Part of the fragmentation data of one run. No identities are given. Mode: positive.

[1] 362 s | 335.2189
|| m/e || Relative ||
|| 69.070 || 24 ||
|| 105.073 || 25 ||
|| 116.066 || 19 ||
|| 125.004 || 20 ||
|| 136.070 || 30 ||
|| 145.104 || 18 ||
|| 163.108 || 19 ||
|| 171.068 || 20 ||
|| 182.079 || 19 ||
|| 186.056 || 21 ||
|| 216.113 || 20 ||
|| 239.189 || 22 ||
|| 308.091 || 20 ||
|| 335.220 || 100 ||

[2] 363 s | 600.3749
|| m/e || Relative ||
|| 125.096 || 8 ||
|| 184.071 || 6 ||
|| 184.132 || 9 ||
|| 204.136 || 9 ||
|| 222.149 || 29 ||
|| 240.158 || 100 ||
|| 241.165 || 16 ||
|| 258.171 || 23 ||
|| 286.178 || 7 ||
|| 412.266 || 7 ||
|| 428.265 || 72 ||
|| 429.265 || 22 ||
|| 430.276 || 11 ||
|| 600.375 || 97 ||

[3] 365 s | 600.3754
|| m/e || Relative ||
|| 89.060 || 8 ||
|| 125.096 || 6 ||
|| 133.086 || 8 ||
|| 194.155 || 10 ||
|| 210.150 || 8 ||
|| 222.148 || 18 ||
|| 240.159 || 80 ||
|| 241.162 || 15 ||
|| 258.169 || 17 ||
|| 412.268 || 5 ||
|| 428.264 || 69 ||
|| 429.270 || 20 ||
|| 466.353 || 6 ||
|| 600.375 || 100 ||

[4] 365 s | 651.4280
|| m/e || Relative ||
|| 146.080 || 2 ||
|| 184.071 || 5 ||
|| 250.134 || 2 ||
|| 260.163 || 2 ||
|| 266.126 || 1 ||
|| 268.169 || 2 ||
|| 282.280 || 3 ||
|| 314.143 || 2 ||
|| 332.144 || 2 ||
|| 335.218 || 3 ||
|| 336.119 || 5 ||
|| 337.102 || 5 ||
|| 338.106 || 2 ||
|| 651.429 || 100 ||

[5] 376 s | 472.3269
|| m/e || Relative ||
|| 166.120 || 11 ||
|| 184.131 || 27 ||
|| 186.147 || 18 ||
|| 212.163 || 13 ||
|| 226.181 || 12 ||
|| 228.195 || 11 ||
|| 240.157 || 16 ||
|| 258.169 || 88 ||
|| 259.172 || 23 ||
|| 272.185 || 15 ||
|| 286.201 || 27 ||
|| 300.214 || 65 ||
|| 301.222 || 14 ||
|| 472.325 || 100 ||

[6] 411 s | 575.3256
|| m/e || Relative ||
|| 124.086 || 8 ||
|| 176.142 || 16 ||
|| 186.031 || 7 ||
|| 192.138 || 4 ||
|| 204.043 || 4 ||
|| 256.099 || 100 ||
|| 257.102 || 14 ||
|| 258.097 || 5 ||
|| 279.232 || 5 ||
|| 361.168 || 9 ||

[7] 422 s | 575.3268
|| m/e || Relative ||
|| 124.086 || 11 ||
|| 141.127 || 4 ||
|| 186.028 || 5 ||
|| 204.173 || 6 ||
|| 232.135 || 4 ||
|| 234.149 || 7 ||
|| 260.164 || 6 ||
|| 261.168 || 4 ||
|| 284.132 || 17 ||
|| 296.095 || 100 ||
|| 297.097 || 19 ||
|| 298.094 || 8 ||
|| 404.278 || 5 ||

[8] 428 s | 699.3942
|| m/e || Relative ||
|| 169.047 || 2 ||
|| 184.073 || 24 ||
|| 211.131 || 4 ||
|| 315.104 || 17 ||
|| 316.109 || 2 ||
|| 357.189 || 3 ||
|| 407.277 || 23 ||
|| 408.280 || 6 ||
|| 503.248 || 9 ||
|| 504.253 || 2 ||
|| 553.336 || 9 ||
|| 554.340 || 2 ||
|| 697.411 || 2 ||
|| 699.394 || 100 ||

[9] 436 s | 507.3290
|| m/e || Relative ||
|| 135.116 || 19 ||
|| 153.127 || 66 ||
|| 154.131 || 8 ||
|| 171.137 || 37 ||
|| 172.140 || 6 ||
|| 189.148 || 4 ||
|| 507.328 || 100 ||

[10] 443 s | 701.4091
|| m/e || Relative ||
|| 184.072 || 30 ||
|| 211.130 || 4 ||
|| 315.104 || 19 ||
|| 316.109 || 2 ||
|| 333.118 || 4 ||
|| 357.188 || 2 ||
|| 409.292 || 23 ||
|| 410.297 || 5 ||
|| 503.246 || 10 ||
|| 504.248 || 2 ||
|| 531.276 || 2 ||
|| 555.351 || 9 ||
|| 556.355 || 3 ||
|| 701.409 || 100 ||

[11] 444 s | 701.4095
|| m/e || Relative ||
|| 169.048 || 3 ||
|| 184.072 || 52 ||
|| 211.129 || 3 ||
|| 315.105 || 17 ||
|| 316.107 || 4 ||
|| 333.115 || 3 ||
|| 407.241 || 2 ||
|| 409.292 || 22 ||
|| 410.295 || 5 ||
|| 503.246 || 9 ||
|| 504.250 || 3 ||
|| 531.279 || 3 ||
|| 555.352 || 10 ||
|| 701.409 || 100 ||

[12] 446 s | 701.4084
|| m/e || Relative ||
|| 184.072 || 46 ||
|| 211.129 || 3 ||
|| 239.162 || 2 ||
|| 315.104 || 21 ||
|| 316.110 || 4 ||
|| 333.115 || 2 ||
|| 409.293 || 24 ||
|| 410.296 || 3 ||
|| 503.247 || 8 ||
|| 504.253 || 2 ||
|| 531.278 || 3 ||
|| 555.351 || 11 ||
|| 556.358 || 4 ||
|| 701.409 || 100 ||

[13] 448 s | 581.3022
|| m/e || Relative ||
|| 189.114 || 5 ||
|| 268.097 || 4 ||
|| 268.169 || 15 ||
|| 371.175 || 100 ||
|| 372.179 || 24 ||
|| 373.182 || 5 ||
|| 581.302 || 14 ||

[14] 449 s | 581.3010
|| m/e || Relative ||
|| 189.113 || 6 ||
|| 268.170 || 16 ||
|| 371.175 || 100 ||
|| 372.179 || 25 ||
|| 373.178 || 5 ||
|| 581.303 || 13 ||

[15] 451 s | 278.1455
|| m/e || Relative ||
|| 149.023 || 5 ||
|| 159.067 || 100 ||
|| 173.082 || 18 ||
|| 189.114 || 5 ||
|| 207.115 || 20 ||
|| 214.122 || 5 ||
|| 228.140 || 5 ||
|| 241.109 || 7 ||
|| 242.136 || 9 ||
|| 278.145 || 6 ||

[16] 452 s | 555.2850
|| m/e || Relative ||
|| 189.113 || 1 ||
|| 190.122 || 1 ||
|| 240.159 || 2 ||
|| 244.170 || 2 ||
|| 258.170 || 1 ||
|| 260.163 || 3 ||
|| 294.147 || 3 ||
|| 317.128 || 1 ||
|| 328.157 || 1 ||
|| 345.160 || 13 ||
|| 346.163 || 3 ||
|| 384.277 || 2 ||
|| 442.258 || 1 ||
|| 555.286 || 100 ||

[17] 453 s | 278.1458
|| m/e || Relative ||
|| 159.067 || 100 ||
|| 160.074 || 6 ||
|| 173.084 || 13 ||
|| 207.115 || 16 ||
|| 214.123 || 11 ||
|| 221.129 || 6 ||
|| 228.138 || 8 ||
|| 241.111 || 7 ||
|| 242.134 || 4 ||
|| 278.147 || 6 ||

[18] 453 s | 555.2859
|| m/e || Relative ||
|| 184.072 || 2 ||
|| 240.160 || 1 ||
|| 244.168 || 2 ||
|| 260.163 || 5 ||
|| 261.168 || 1 ||
|| 294.149 || 2 ||
|| 328.156 || 2 ||
|| 345.160 || 13 ||
|| 346.166 || 2 ||
|| 384.273 || 1 ||
|| 483.265 || 2 ||
|| 484.272 || 2 ||
|| 553.332 || 1 ||
|| 555.286 || 100 ||

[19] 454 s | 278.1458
|| m/e || Relative ||
|| 95.087 || 5 ||
|| 159.068 || 100 ||
|| 173.082 || 10 ||
|| 207.115 || 9 ||
|| 214.124 || 6 ||
|| 241.110 || 10 ||
|| 242.134 || 5 ||

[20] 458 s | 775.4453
|| m/e || Relative ||
|| 159.008 || 22 ||
|| 184.072 || 46 ||
|| 263.198 || 4 ||
|| 313.179 || 21 ||
|| 399.217 || 100 ||
|| 400.220 || 23 ||
|| 401.219 || 7 ||

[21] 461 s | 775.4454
|| m/e || Relative ||
|| 159.008 || 27 ||
|| 184.073 || 82 ||
|| 185.076 || 6 ||
|| 263.198 || 6 ||
|| 313.180 || 21 ||
|| 399.217 || 100 ||
|| 400.222 || 20 ||
|| 401.220 || 5 ||
|| 756.558 || 6 ||

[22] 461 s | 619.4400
|| m/e || Relative ||
|| 184.072 || 21 ||
|| 226.086 || 7 ||
|| 260.166 || 6 ||
|| 300.127 || 4 ||
|| 321.245 || 5 ||
|| 331.953 || 5 ||
|| 353.953 || 5 ||
|| 415.968 || 4 ||
|| 475.993 || 9 ||
|| 477.992 || 11 ||
|| 540.007 || 39 ||
|| 558.017 || 7 ||
|| 617.460 || 4 ||
|| 619.440 || 100 ||

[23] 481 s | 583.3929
|| m/e || Relative ||
|| 184.073 || 4 ||
|| 244.167 || 2 ||
|| 260.162 || 17 ||
|| 261.169 || 2 ||
|| 272.196 || 3 ||
|| 288.091 || 2 ||
|| 295.187 || 2 ||
|| 320.259 || 3 ||
|| 346.166 || 3 ||
|| 448.299 || 2 ||
|| 566.378 || 2 ||
|| 581.304 || 17 ||
|| 581.396 || 2 ||
|| 583.392 || 100 ||

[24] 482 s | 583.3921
|| m/e || Relative ||
|| 80.985 || 2 ||
|| 121.068 || 3 ||
|| 136.063 || 2 ||
|| 184.070 || 3 ||
|| 226.080 || 2 ||
|| 260.165 || 30 ||
|| 261.168 || 5 ||
|| 270.186 || 3 ||
|| 286.177 || 3 ||
|| 298.217 || 5 ||
|| 389.252 || 3 ||
|| 535.256 || 3 ||
|| 581.301 || 30 ||
|| 583.393 || 100 ||

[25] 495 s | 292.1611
|| m/e || Relative ||
|| 159.067 || 100 ||
|| 160.073 || 6 ||
|| 163.099 || 11 ||
|| 165.067 || 5 ||
|| 173.082 || 11 ||
|| 185.083 || 4 ||
|| 221.130 || 9 ||
|| 228.137 || 5 ||
|| 235.146 || 6 ||
|| 242.152 || 5 ||
|| 255.127 || 6 ||
|| 256.151 || 11 ||
|| 278.148 || 5 ||
|| 292.161 || 14 ||

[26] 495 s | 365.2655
|| m/e || Relative ||
|| 105.000 || 10 ||
|| 125.000 || 5 ||
|| 137.057 || 5 ||
|| 163.078 || 7 ||
|| 184.074 || 7 ||
|| 191.071 || 5 ||
|| 233.037 || 5 ||
|| 253.103 || 6 ||
|| 264.270 || 7 ||
|| 265.272 || 10 ||
|| 275.169 || 5 ||
|| 285.289 || 5 ||
|| 306.278 || 5 ||
|| 365.266 || 100 ||

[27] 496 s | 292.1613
|| m/e || Relative ||
|| 159.068 || 100 ||
|| 160.072 || 8 ||
|| 165.068 || 4 ||
|| 173.083 || 13 ||
|| 192.091 || 5 ||
|| 221.129 || 4 ||
|| 255.124 || 5 ||
|| 256.152 || 7 ||
|| 292.161 || 11 ||

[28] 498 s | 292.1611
|| m/e || Relative ||
|| 159.067 || 100 ||
|| 160.071 || 4 ||
|| 163.098 || 9 ||
|| 165.068 || 4 ||
|| 173.083 || 9 ||
|| 221.130 || 6 ||
|| 228.139 || 7 ||
|| 242.153 || 5 ||
|| 256.150 || 7 ||
|| 278.145 || 8 ||
|| 292.162 || 13 ||

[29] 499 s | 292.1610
|| m/e || Relative ||
|| 159.067 || 100 ||
|| 160.072 || 5 ||
|| 163.098 || 5 ||
|| 165.069 || 5 ||
|| 173.084 || 11 ||
|| 179.083 || 5 ||
|| 221.130 || 4 ||
|| 242.152 || 4 ||
|| 278.145 || 4 ||
|| 292.161 || 13 ||

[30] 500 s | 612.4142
|| m/e || Relative ||
|| 98.918 || 2 ||
|| 152.104 || 3 ||
|| 155.106 || 5 ||
|| 226.088 || 2 ||
|| 260.165 || 6 ||
|| 274.162 || 5 ||
|| 286.175 || 3 ||
|| 288.195 || 20 ||
|| 289.199 || 3 ||
|| 310.107 || 2 ||
|| 370.220 || 2 ||
|| 442.354 || 3 ||
|| 447.293 || 2 ||
|| 612.413 || 100 ||

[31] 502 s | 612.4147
|| m/e || Relative ||
|| 109.104 || 6 ||
|| 124.109 || 4 ||
|| 152.106 || 7 ||
|| 184.072 || 10 ||
|| 244.154 || 11 ||
|| 274.164 || 23 ||
|| 284.160 || 4 ||
|| 286.181 || 5 ||
|| 288.194 || 54 ||
|| 334.216 || 7 ||
|| 412.335 || 5 ||
|| 442.355 || 8 ||
|| 610.472 || 5 ||
|| 612.413 || 100 ||

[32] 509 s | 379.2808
|| m/e || Relative ||
|| 133.100 || 5 ||
|| 144.071 || 5 ||
|| 148.041 || 4 ||
|| 172.076 || 5 ||
|| 173.082 || 4 ||
|| 184.075 || 5 ||
|| 186.089 || 7 ||
|| 189.165 || 3 ||
|| 227.201 || 3 ||
|| 232.071 || 4 ||
|| 282.186 || 6 ||
|| 337.203 || 5 ||
|| 339.169 || 5 ||
|| 379.281 || 100 ||

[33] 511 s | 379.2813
|| m/e || Relative ||
|| 107.047 || 14 ||
|| 117.016 || 15 ||
|| 136.061 || 19 ||
|| 137.068 || 15 ||
|| 137.096 || 20 ||
|| 159.068 || 25 ||
|| 162.102 || 14 ||
|| 172.075 || 35 ||
|| 184.072 || 20 ||
|| 204.104 || 14 ||
|| 210.088 || 14 ||
|| 228.134 || 16 ||
|| 312.168 || 14 ||
|| 379.281 || 100 ||

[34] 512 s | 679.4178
|| m/e || Relative ||
|| 184.072 || 19 ||
|| 185.075 || 1 ||
|| 325.213 || 1 ||
|| 677.397 || 2 ||
|| 677.450 || 1 ||
|| 679.417 || 100 ||

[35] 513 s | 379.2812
|| m/e || Relative ||
|| 87.045 || 5 ||
|| 105.033 || 5 ||
|| 105.068 || 4 ||
|| 111.117 || 7 ||
|| 121.105 || 6 ||
|| 122.070 || 5 ||
|| 134.118 || 6 ||
|| 171.113 || 5 ||
|| 172.076 || 11 ||
|| 184.069 || 8 ||
|| 261.169 || 5 ||
|| 311.221 || 6 ||
|| 377.313 || 6 ||
|| 379.280 || 100 ||

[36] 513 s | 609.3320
|| m/e || Relative ||
|| 123.042 || 1 ||
|| 184.072 || 3 ||
|| 216.099 || 1 ||
|| 250.252 || 1 ||
|| 264.266 || 2 ||
|| 268.098 || 2 ||
|| 286.184 || 1 ||
|| 345.161 || 5 ||
|| 346.164 || 2 ||
|| 349.271 || 2 ||
|| 370.239 || 2 ||
|| 525.894 || 3 ||
|| 607.333 || 1 ||
|| 609.332 || 100 ||

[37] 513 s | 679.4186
|| m/e || Relative ||
|| 122.082 || 5 ||
|| 124.999 || 5 ||
|| 184.072 || 84 ||
|| 185.077 || 6 ||
|| 279.086 || 3 ||
|| 288.198 || 4 ||
|| 312.117 || 5 ||
|| 325.211 || 24 ||
|| 326.215 || 4 ||
|| 379.283 || 7 ||
|| 511.400 || 4 ||
|| 677.417 || 6 ||
|| 677.466 || 8 ||
|| 679.418 || 100 ||

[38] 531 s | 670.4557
|| m/e || Relative ||
|| 117.091 || 3 ||
|| 157.101 || 2 ||
|| 184.072 || 3 ||
|| 242.156 || 2 ||
|| 264.274 || 2 ||
|| 361.209 || 3 ||
|| 388.250 || 2 ||
|| 501.367 || 3 ||
|| 505.335 || 2 ||
|| 581.361 || 2 ||
|| 608.437 || 2 ||
|| 621.433 || 2 ||
|| 668.471 || 3 ||
|| 670.455 || 100 ||

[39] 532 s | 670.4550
|| m/e || Relative ||
|| 117.093 || 3 ||
|| 258.167 || 3 ||
|| 260.166 || 3 ||
|| 272.198 || 3 ||
|| 282.283 || 3 ||
|| 283.281 || 3 ||
|| 361.211 || 5 ||
|| 389.252 || 3 ||
|| 398.285 || 3 ||
|| 428.720 || 3 ||
|| 563.379 || 4 ||
|| 650.639 || 3 ||
|| 668.350 || 3 ||
|| 670.455 || 100 ||

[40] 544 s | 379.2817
|| m/e || Relative ||
|| 91.056 || 6 ||
|| 101.065 || 8 ||
|| 143.084 || 6 ||
|| 147.064 || 9 ||
|| 159.117 || 6 ||
|| 195.064 || 6 ||
|| 209.079 || 11 ||
|| 236.105 || 6 ||
|| 245.199 || 6 ||
|| 268.170 || 8 ||
|| 270.185 || 9 ||
|| 284.205 || 7 ||
|| 340.746 || 6 ||
|| 379.282 || 100 ||

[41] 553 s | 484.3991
|| m/e || Relative ||
|| 154.125 || 8 ||
|| 167.129 || 9 ||
|| 168.139 || 8 ||
|| 181.085 || 13 ||
|| 184.135 || 12 ||
|| 202.125 || 10 ||
|| 226.251 || 14 ||
|| 238.251 || 17 ||
|| 258.169 || 100 ||
|| 259.173 || 28 ||
|| 282.280 || 11 ||
|| 312.289 || 77 ||
|| 313.288 || 24 ||
|| 484.401 || 57 ||

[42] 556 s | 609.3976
|| m/e || Relative ||
|| 122.082 || 7 ||
|| 184.072 || 10 ||
|| 268.096 || 15 ||
|| 297.164 || 13 ||
|| 307.188 || 10 ||
|| 325.197 || 15 ||
|| 335.218 || 9 ||
|| 353.228 || 7 ||
|| 421.257 || 6 ||
|| 449.290 || 12 ||
|| 467.299 || 22 ||
|| 477.319 || 7 ||
|| 525.898 || 13 ||
|| 609.398 || 100 ||

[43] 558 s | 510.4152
|| m/e || Relative ||
|| 154.123 || 14 ||
|| 184.132 || 30 ||
|| 186.149 || 15 ||
|| 222.146 || 12 ||
|| 252.269 || 14 ||
|| 258.170 || 78 ||
|| 259.174 || 16 ||
|| 260.165 || 39 ||
|| 338.306 || 88 ||
|| 339.303 || 30 ||
|| 349.232 || 14 ||
|| 353.234 || 12 ||
|| 385.294 || 16 ||
|| 510.414 || 100 ||

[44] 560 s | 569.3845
|| m/e || Relative ||
|| 242.150 || 10 ||
|| 260.163 || 58 ||
|| 261.170 || 17 ||
|| 264.267 || 15 ||
|| 277.176 || 23 ||
|| 279.193 || 100 ||
|| 280.198 || 12 ||
|| 286.180 || 11 ||
|| 313.182 || 15 ||
|| 327.158 || 18 ||
|| 329.177 || 54 ||
|| 567.366 || 11 ||
|| 567.421 || 9 ||
|| 569.387 || 33 ||

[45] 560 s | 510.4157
|| m/e || Relative ||
|| 154.123 || 10 ||
|| 184.131 || 11 ||
|| 186.146 || 10 ||
|| 240.160 || 10 ||
|| 252.269 || 14 ||
|| 258.169 || 100 ||
|| 259.173 || 13 ||
|| 260.163 || 11 ||
|| 338.304 || 81 ||
|| 339.308 || 19 ||
|| 349.238 || 23 ||
|| 350.235 || 10 ||
|| 353.232 || 12 ||
|| 510.416 || 50 ||

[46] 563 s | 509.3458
|| m/e || Relative ||
|| 70.068 || 10 ||
|| 183.096 || 13 ||
|| 184.138 || 11 ||
|| 258.171 || 12 ||
|| 260.164 || 28 ||
|| 321.202 || 18 ||
|| 325.206 || 11 ||
|| 338.305 || 23 ||
|| 349.238 || 22 ||
|| 353.230 || 20 ||
|| 377.269 || 16 ||
|| 429.317 || 18 ||
|| 507.362 || 13 ||
|| 509.344 || 100 ||

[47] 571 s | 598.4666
|| m/e || Relative ||
|| 154.122 || 7 ||
|| 166.121 || 10 ||
|| 172.132 || 5 ||
|| 184.132 || 13 ||
|| 186.147 || 5 ||
|| 240.158 || 12 ||
|| 258.169 || 86 ||
|| 259.172 || 12 ||
|| 340.320 || 9 ||
|| 352.320 || 14 ||
|| 408.346 || 7 ||
|| 426.356 || 47 ||
|| 427.360 || 13 ||
|| 598.466 || 100 ||

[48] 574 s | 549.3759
|| m/e || Relative ||
|| 165.055 || 21 ||
|| 183.063 || 10 ||
|| 242.153 || 16 ||
|| 243.156 || 15 ||
|| 260.162 || 15 ||
|| 264.266 || 31 ||
|| 268.171 || 16 ||
|| 270.187 || 19 ||
|| 288.194 || 18 ||
|| 317.175 || 13 ||
|| 407.278 || 32 ||
|| 437.220 || 11 ||
|| 547.376 || 30 ||
|| 549.377 || 100 ||

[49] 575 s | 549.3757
|| m/e || Relative ||
|| 165.055 || 17 ||
|| 183.065 || 14 ||
|| 242.152 || 17 ||
|| 243.160 || 16 ||
|| 264.269 || 60 ||
|| 268.173 || 14 ||
|| 270.185 || 29 ||
|| 288.195 || 23 ||
|| 335.223 || 14 ||
|| 379.251 || 19 ||
|| 407.279 || 37 ||
|| 408.283 || 15 ||
|| 547.380 || 26 ||
|| 549.376 || 100 ||

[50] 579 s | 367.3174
|| m/e || Relative ||
|| 81.068 || 4 ||
|| 95.087 || 4 ||
|| 117.067 || 5 ||
|| 120.066 || 4 ||
|| 147.118 || 6 ||
|| 159.113 || 4 ||
|| 160.122 || 4 ||
|| 173.131 || 4 ||
|| 187.146 || 4 ||
|| 193.199 || 4 ||
|| 220.213 || 4 ||
|| 285.156 || 4 ||
|| 306.140 || 4 ||
|| 367.317 || 100 ||

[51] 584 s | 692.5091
|| m/e || Relative ||
|| 204.139 || 6 ||
|| 211.093 || 9 ||
|| 222.148 || 22 ||
|| 240.159 || 70 ||
|| 241.163 || 13 ||
|| 258.170 || 14 ||
|| 437.219 || 11 ||
|| 505.350 || 14 ||
|| 506.352 || 7 ||
|| 520.400 || 46 ||
|| 521.404 || 21 ||
|| 522.404 || 5 ||
|| 550.491 || 4 ||
|| 692.508 || 100 ||

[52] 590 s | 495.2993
|| m/e || Relative ||
|| 79.056 || 2 ||
|| 214.127 || 3 ||
|| 240.136 || 6 ||
|| 242.153 || 2 ||
|| 244.171 || 5 ||
|| 260.164 || 2 ||
|| 272.189 || 2 ||
|| 394.304 || 3 ||
|| 441.213 || 7 ||
|| 476.387 || 3 ||
|| 478.402 || 8 ||
|| 493.290 || 3 ||
|| 493.386 || 3 ||
|| 495.301 || 100 ||

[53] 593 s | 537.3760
|| m/e || Relative ||
|| 244.170 || 24 ||
|| 258.148 || 15 ||
|| 260.164 || 53 ||
|| 264.267 || 37 ||
|| 282.279 || 28 ||
|| 284.164 || 10 ||
|| 349.236 || 18 ||
|| 353.231 || 11 ||
|| 363.173 || 18 ||
|| 377.264 || 14 ||
|| 381.260 || 12 ||
|| 497.280 || 46 ||
|| 498.284 || 22 ||
|| 537.376 || 100 ||

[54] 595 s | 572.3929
|| m/e || Relative ||
|| 159.067 || 20 ||
|| 175.061 || 21 ||
|| 176.066 || 8 ||
|| 202.124 || 7 ||
|| 242.154 || 17 ||
|| 248.127 || 16 ||
|| 260.163 || 100 ||
|| 261.168 || 16 ||
|| 266.151 || 7 ||
|| 400.243 || 9 ||
|| 460.266 || 16 ||
|| 461.299 || 12 ||
|| 512.368 || 9 ||
|| 572.393 || 88 ||

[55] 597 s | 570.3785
|| m/e || Relative ||
|| 159.067 || 23 ||
|| 175.062 || 35 ||
|| 217.111 || 4 ||
|| 242.154 || 12 ||
|| 248.127 || 5 ||
|| 260.163 || 100 ||
|| 261.168 || 14 ||
|| 286.177 || 4 ||
|| 288.195 || 7 ||
|| 425.294 || 4 ||

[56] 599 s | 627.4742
|| m/e || Relative ||
|| 102.054 || 6 ||
|| 233.189 || 13 ||
|| 286.201 || 11 ||
|| 308.258 || 100 ||
|| 309.260 || 19 ||
|| 377.280 || 45 ||
|| 378.282 || 11 ||
|| 426.359 || 5 ||
|| 627.474 || 31 ||

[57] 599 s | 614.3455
|| m/e || Relative ||
|| 288.195 || 4 ||
|| 312.122 || 81 ||
|| 313.125 || 14 ||
|| 334.105 || 100 ||
|| 335.107 || 21 ||
|| 614.344 || 18 ||

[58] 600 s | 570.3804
|| m/e || Relative ||
|| 159.067 || 38 ||
|| 175.061 || 60 ||
|| 188.072 || 9 ||
|| 230.078 || 8 ||
|| 242.152 || 18 ||
|| 243.157 || 7 ||
|| 260.163 || 100 ||
|| 261.167 || 25 ||
|| 264.269 || 7 ||
|| 268.171 || 8 ||
|| 278.127 || 6 ||
|| 288.196 || 13 ||
|| 425.288 || 6 ||
|| 528.347 || 6 ||

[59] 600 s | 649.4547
|| m/e || Relative ||
|| 252.270 || 2 ||
|| 263.131 || 2 ||
|| 264.269 || 6 ||
|| 330.242 || 2 ||
|| 494.355 || 2 ||
|| 525.896 || 4 ||
|| 526.902 || 2 ||
|| 538.338 || 4 ||
|| 543.910 || 2 ||
|| 544.901 || 2 ||
|| 647.338 || 3 ||
|| 647.413 || 10 ||
|| 647.484 || 6 ||
|| 649.456 || 100 ||

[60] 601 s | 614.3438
|| m/e || Relative ||
|| 284.090 || 5 ||
|| 312.121 || 97 ||
|| 313.124 || 18 ||
|| 334.104 || 100 ||
|| 335.108 || 20 ||
|| 614.344 || 12 ||

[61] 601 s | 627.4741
|| m/e || Relative ||
|| 233.188 || 10 ||
|| 258.170 || 9 ||
|| 286.200 || 16 ||
|| 308.257 || 100 ||
|| 309.261 || 22 ||
|| 377.278 || 47 ||
|| 378.282 || 13 ||
|| 426.356 || 10 ||
|| 454.388 || 5 ||
|| 525.895 || 5 ||
|| 526.901 || 4 ||
|| 627.475 || 27 ||

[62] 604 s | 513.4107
|| m/e || Relative ||
|| 207.099 || 1 ||
|| 244.170 || 2 ||
|| 245.176 || 1 ||
|| 258.148 || 13 ||
|| 259.152 || 2 ||
|| 260.161 || 1 ||
|| 276.158 || 3 ||
|| 277.165 || 1 ||
|| 286.182 || 1 ||
|| 363.169 || 2 ||
|| 468.382 || 1 ||
|| 480.389 || 1 ||
|| 511.397 || 4 ||
|| 513.411 || 100 ||

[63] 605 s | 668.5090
|| m/e || Relative ||
|| 154.123 || 4 ||
|| 184.133 || 4 ||
|| 194.153 || 3 ||
|| 222.148 || 21 ||
|| 223.151 || 3 ||
|| 240.158 || 72 ||
|| 241.161 || 8 ||
|| 258.169 || 16 ||
|| 264.266 || 6 ||
|| 412.268 || 7 ||
|| 496.399 || 65 ||
|| 497.401 || 16 ||
|| 498.406 || 4 ||
|| 668.509 || 100 ||

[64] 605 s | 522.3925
|| m/e || Relative ||
|| 159.067 || 4 ||
|| 242.152 || 100 ||
|| 243.156 || 16 ||
|| 522.394 || 12 ||

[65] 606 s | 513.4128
|| m/e || Relative ||
|| 123.042 || 1 ||
|| 175.063 || 1 ||
|| 181.082 || 1 ||
|| 244.169 || 1 ||
|| 251.050 || 1 ||
|| 258.147 || 15 ||
|| 259.152 || 4 ||
|| 276.159 || 2 ||
|| 307.109 || 1 ||
|| 363.173 || 3 ||
|| 468.382 || 3 ||
|| 480.382 || 1 ||
|| 511.397 || 9 ||
|| 513.411 || 100 ||

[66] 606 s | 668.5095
|| m/e || Relative ||
|| 172.133 || 4 ||
|| 184.132 || 5 ||
|| 194.156 || 4 ||
|| 204.137 || 7 ||
|| 222.148 || 15 ||
|| 240.159 || 62 ||
|| 241.162 || 9 ||
|| 258.170 || 18 ||
|| 264.269 || 4 ||
|| 412.272 || 8 ||
|| 496.400 || 60 ||
|| 497.402 || 14 ||
|| 666.550 || 4 ||
|| 668.509 || 100 ||

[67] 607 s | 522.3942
|| m/e || Relative ||
|| 159.068 || 9 ||
|| 238.122 || 5 ||
|| 240.134 || 8 ||
|| 242.153 || 100 ||
|| 243.157 || 25 ||
|| 260.163 || 9 ||
|| 261.164 || 4 ||
|| 266.151 || 4 ||
|| 520.263 || 6 ||
|| 522.396 || 10 ||

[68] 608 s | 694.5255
|| m/e || Relative ||
|| 184.133 || 4 ||
|| 194.154 || 4 ||
|| 222.148 || 17 ||
|| 223.149 || 3 ||
|| 240.158 || 58 ||
|| 241.164 || 10 ||
|| 258.169 || 16 ||
|| 412.269 || 7 ||
|| 522.416 || 50 ||
|| 523.417 || 20 ||
|| 632.453 || 3 ||
|| 692.373 || 3 ||
|| 692.470 || 10 ||
|| 694.525 || 100 ||

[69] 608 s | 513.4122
|| m/e || Relative ||
|| 159.066 || 1 ||
|| 244.167 || 1 ||
|| 256.131 || 1 ||
|| 258.148 || 14 ||
|| 259.149 || 2 ||
|| 260.165 || 3 ||
|| 276.159 || 3 ||
|| 277.163 || 1 ||
|| 363.171 || 2 ||
|| 419.236 || 1 ||
|| 468.383 || 1 ||
|| 496.380 || 1 ||
|| 511.399 || 13 ||
|| 513.412 || 100 ||

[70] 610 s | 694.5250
|| m/e || Relative ||
|| 172.132 || 4 ||
|| 184.132 || 4 ||
|| 204.139 || 3 ||
|| 222.148 || 17 ||
|| 223.152 || 3 ||
|| 240.159 || 59 ||
|| 241.163 || 10 ||
|| 258.170 || 14 ||
|| 412.269 || 6 ||
|| 522.414 || 49 ||
|| 523.418 || 17 ||
|| 524.419 || 4 ||
|| 692.475 || 9 ||
|| 694.525 || 100 ||

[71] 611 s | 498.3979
|| m/e || Relative ||
|| 242.153 || 100 ||
|| 243.157 || 17 ||
|| 260.163 || 5 ||
|| 272.185 || 5 ||
|| 312.289 || 6 ||
|| 498.399 || 12 ||

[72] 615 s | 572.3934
|| m/e || Relative ||
|| 159.067 || 14 ||
|| 175.062 || 14 ||
|| 242.153 || 9 ||
|| 260.163 || 100 ||
|| 261.166 || 17 ||
|| 268.168 || 5 ||

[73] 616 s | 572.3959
|| m/e || Relative ||
|| 159.067 || 14 ||
|| 175.062 || 18 ||
|| 242.152 || 10 ||
|| 260.164 || 100 ||
|| 261.167 || 20 ||
|| 268.168 || 4 ||

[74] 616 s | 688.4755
|| m/e || Relative ||
|| 251.094 || 3 ||
|| 260.162 || 2 ||
|| 290.138 || 3 ||
|| 308.151 || 5 ||
|| 516.332 || 5 ||
|| 517.336 || 2 ||
|| 549.489 || 2 ||
|| 576.353 || 5 ||
|| 577.354 || 2 ||
|| 628.454 || 9 ||
|| 629.460 || 4 ||
|| 632.446 || 2 ||
|| 686.460 || 11 ||
|| 688.476 || 100 ||

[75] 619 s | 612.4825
|| m/e || Relative ||
|| 166.123 || 9 ||
|| 186.147 || 8 ||
|| 198.149 || 16 ||
|| 200.163 || 9 ||
|| 240.157 || 12 ||
|| 272.186 || 83 ||
|| 273.189 || 9 ||
|| 312.122 || 13 ||
|| 334.105 || 10 ||
|| 352.321 || 16 ||
|| 408.348 || 8 ||
|| 426.357 || 57 ||
|| 427.360 || 14 ||
|| 612.483 || 100 ||

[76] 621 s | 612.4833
|| m/e || Relative ||
|| 166.121 || 12 ||
|| 186.148 || 14 ||
|| 198.148 || 30 ||
|| 240.157 || 10 ||
|| 272.185 || 93 ||
|| 273.188 || 19 ||
|| 312.123 || 75 ||
|| 334.104 || 100 ||
|| 340.316 || 9 ||
|| 352.320 || 19 ||
|| 408.348 || 14 ||
|| 426.357 || 50 ||
|| 427.359 || 14 ||
|| 612.482 || 100 ||

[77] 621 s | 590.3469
|| m/e || Relative ||
|| 175.061 || 7 ||
|| 188.069 || 8 ||
|| 260.162 || 5 ||
|| 284.091 || 7 ||
|| 286.179 || 5 ||
|| 287.185 || 4 ||
|| 288.195 || 5 ||
|| 310.309 || 6 ||
|| 312.122 || 100 ||
|| 313.125 || 14 ||
|| 334.104 || 83 ||
|| 335.108 || 17 ||
|| 406.188 || 7 ||
|| 590.349 || 11 ||

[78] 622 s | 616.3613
|| m/e || Relative ||
|| 312.122 || 97 ||
|| 313.127 || 20 ||
|| 334.104 || 100 ||
|| 335.108 || 24 ||
|| 616.360 || 12 ||

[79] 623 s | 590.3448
|| m/e || Relative ||
|| 310.311 || 6 ||
|| 312.122 || 100 ||
|| 312.200 || 4 ||
|| 313.125 || 15 ||
|| 334.105 || 22 ||
|| 335.106 || 8 ||
|| 590.345 || 11 ||

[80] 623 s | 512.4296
|| m/e || Relative ||
|| 186.148 || 22 ||
|| 198.147 || 21 ||
|| 212.162 || 17 ||
|| 244.170 || 15 ||
|| 258.146 || 55 ||
|| 272.187 || 37 ||
|| 286.201 || 17 ||
|| 298.275 || 31 ||
|| 307.109 || 14 ||
|| 312.289 || 48 ||
|| 326.303 || 33 ||
|| 363.173 || 22 ||
|| 426.367 || 19 ||
|| 512.430 || 100 ||

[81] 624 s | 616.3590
|| m/e || Relative ||
|| 312.122 || 100 ||
|| 313.125 || 17 ||
|| 334.103 || 18 ||
|| 616.359 || 24 ||

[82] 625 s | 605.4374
|| m/e || Relative ||
|| 132.103 || 3 ||
|| 260.162 || 4 ||
|| 288.193 || 4 ||
|| 313.128 || 3 ||
|| 525.895 || 17 ||
|| 526.897 || 10 ||
|| 541.916 || 4 ||
|| 543.902 || 5 ||
|| 544.910 || 3 ||
|| 561.924 || 4 ||
|| 603.399 || 3 ||
|| 603.438 || 4 ||
|| 603.483 || 3 ||
|| 605.438 || 100 ||

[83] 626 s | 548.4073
|| m/e || Relative ||
|| 184.075 || 6 ||
|| 260.163 || 58 ||
|| 261.167 || 14 ||
|| 268.168 || 100 ||
|| 269.171 || 14 ||
|| 270.185 || 16 ||
|| 284.164 || 27 ||
|| 285.167 || 5 ||
|| 288.197 || 5 ||

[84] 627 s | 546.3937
|| m/e || Relative ||
|| 260.163 || 100 ||
|| 261.167 || 16 ||
|| 268.168 || 34 ||
|| 269.172 || 4 ||

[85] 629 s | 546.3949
|| m/e || Relative ||
|| 260.163 || 100 ||
|| 261.167 || 18 ||
|| 266.154 || 5 ||
|| 268.168 || 23 ||
|| 284.165 || 8 ||
|| 546.392 || 5 ||

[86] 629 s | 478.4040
|| m/e || Relative ||
|| 146.059 || 4 ||
|| 173.081 || 5 ||
|| 186.089 || 3 ||
|| 187.092 || 2 ||
|| 244.168 || 3 ||
|| 252.051 || 3 ||
|| 256.169 || 7 ||
|| 270.184 || 2 ||
|| 307.107 || 2 ||
|| 308.113 || 2 ||
|| 309.121 || 2 ||
|| 419.313 || 3 ||
|| 476.387 || 13 ||
|| 478.403 || 100 ||

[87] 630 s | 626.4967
|| m/e || Relative ||
|| 200.163 || 17 ||
|| 212.162 || 27 ||
|| 240.156 || 10 ||
|| 268.189 || 11 ||
|| 286.201 || 55 ||
|| 298.214 || 11 ||
|| 317.205 || 10 ||
|| 337.232 || 34 ||
|| 354.336 || 13 ||
|| 426.355 || 75 ||
|| 427.359 || 17 ||
|| 525.897 || 28 ||
|| 526.895 || 15 ||
|| 626.499 || 100 ||

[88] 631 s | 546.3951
|| m/e || Relative ||
|| 197.082 || 4 ||
|| 260.164 || 100 ||
|| 261.167 || 18 ||
|| 266.153 || 12 ||
|| 268.169 || 16 ||

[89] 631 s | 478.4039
|| m/e || Relative ||
|| 117.074 || 3 ||
|| 160.072 || 3 ||
|| 187.097 || 3 ||
|| 207.136 || 3 ||
|| 232.137 || 3 ||
|| 244.167 || 5 ||
|| 256.165 || 4 ||
|| 282.194 || 3 ||
|| 298.209 || 4 ||
|| 307.111 || 3 ||
|| 312.208 || 3 ||
|| 397.323 || 3 ||
|| 476.388 || 37 ||
|| 478.403 || 100 ||

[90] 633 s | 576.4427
|| m/e || Relative ||
|| 159.073 || 8 ||
|| 185.084 || 6 ||
|| 252.281 || 5 ||
|| 270.187 || 6 ||
|| 284.165 || 10 ||
|| 286.178 || 13 ||
|| 287.190 || 6 ||
|| 294.184 || 22 ||
|| 295.180 || 5 ||
|| 296.200 || 100 ||
|| 297.206 || 17 ||
|| 298.209 || 5 ||
|| 489.330 || 6 ||
|| 576.439 || 35 ||

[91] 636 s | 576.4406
|| m/e || Relative ||
|| 123.045 || 6 ||
|| 183.064 || 11 ||
|| 184.074 || 6 ||
|| 185.083 || 32 ||
|| 223.093 || 8 ||
|| 268.168 || 8 ||
|| 294.184 || 42 ||
|| 295.185 || 10 ||
|| 296.201 || 100 ||
|| 297.203 || 38 ||
|| 298.209 || 7 ||
|| 300.199 || 7 ||
|| 574.444 || 8 ||
|| 576.443 || 26 ||

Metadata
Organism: Pseudomonas aeruginosa
Mass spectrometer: impact
This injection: strain: PAO1; porcine gastric mucin % w/v: 0.5; setting: static 24-well plate, 37 C; medium: Soothill artificial sputum medium; time: 72 h
Dataset: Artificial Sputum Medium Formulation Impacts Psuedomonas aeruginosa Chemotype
